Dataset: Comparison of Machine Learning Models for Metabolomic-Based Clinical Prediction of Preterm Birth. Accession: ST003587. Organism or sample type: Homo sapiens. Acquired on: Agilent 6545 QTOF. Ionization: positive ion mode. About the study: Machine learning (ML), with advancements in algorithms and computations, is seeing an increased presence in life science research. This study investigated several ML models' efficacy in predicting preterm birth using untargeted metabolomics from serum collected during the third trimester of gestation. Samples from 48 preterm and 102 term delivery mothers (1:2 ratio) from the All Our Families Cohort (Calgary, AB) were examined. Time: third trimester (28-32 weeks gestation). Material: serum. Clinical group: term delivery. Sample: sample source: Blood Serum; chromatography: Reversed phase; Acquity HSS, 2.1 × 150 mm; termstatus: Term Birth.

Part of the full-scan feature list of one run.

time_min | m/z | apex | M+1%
9.26 | 251.161 | 6.1e2 | -
9.26 | 511.286 | 1.6e3 | 26
9.27 | 397.255 | 1.9e3 | 26
9.27 | 593.366 | 1.8e3 | -
9.27 | 411.258 | 6.2e2 | -
9.27 | 568.876 | 6.5e2 | -
9.28 | 195.101 | 5.9e2 | -
9.29 | 186.185 | 3.3e3 | -
9.29 | 227.200 | 2.2e3 | 16
9.29 | 310.200 | 2.7e3 | -
9.29 | 388.743 | 1.5e3 | 35
9.29 | 265.178 | 8.5e2 | -
9.30 | 69.994 | 2.8e3 | -
9.30 | 305.207 | 1.3e3 | -
9.30 | 317.168 | 6.3e2 | -
9.31 | 381.260 | 3.8e3 | 21
9.31 | 753.495 | 3.3e3 | 33
9.31 | 388.242 | 4.1e3 | -
9.31 | 279.098 | 3.4e3 | 19
9.31 | 571.354 | 2.3e3 | 50
9.31 | 295.189 | 9.2e2 | -
9.31 | 358.257 | 9.0e2 | -
9.32 | 379.171 | 1.1e3 | -
9.32 | 445.197 | 6.2e2 | -
9.33 | 651.409 | 7.1e2 | -
9.34 | 315.191 | 6.1e2 | -
9.34 | 431.296 | 4.5e3 | 22
9.34 | 549.340 | 3.4e3 | -
9.34 | 423.197 | 2.3e3 | 21
9.35 | 516.304 | 4.6e3 | 21
9.35 | 564.345 | 6.0e2 | -
9.36 | 266.639 | 3.5e3 | 26
9.36 | 546.863 | 9.8e2 | 57
9.36 | 261.182 | 7.5e2 | -
9.36 | 482.322 | 6.6e2 | -
9.37 | 326.195 | 2.0e3 | -
9.37 | 516.335 | 6.5e2 | -
9.37 | 317.207 | 6.0e2 | -
9.38 | 335.161 | 3.3e3 | 23
9.38 | 549.843 | 1.6e3 | 46
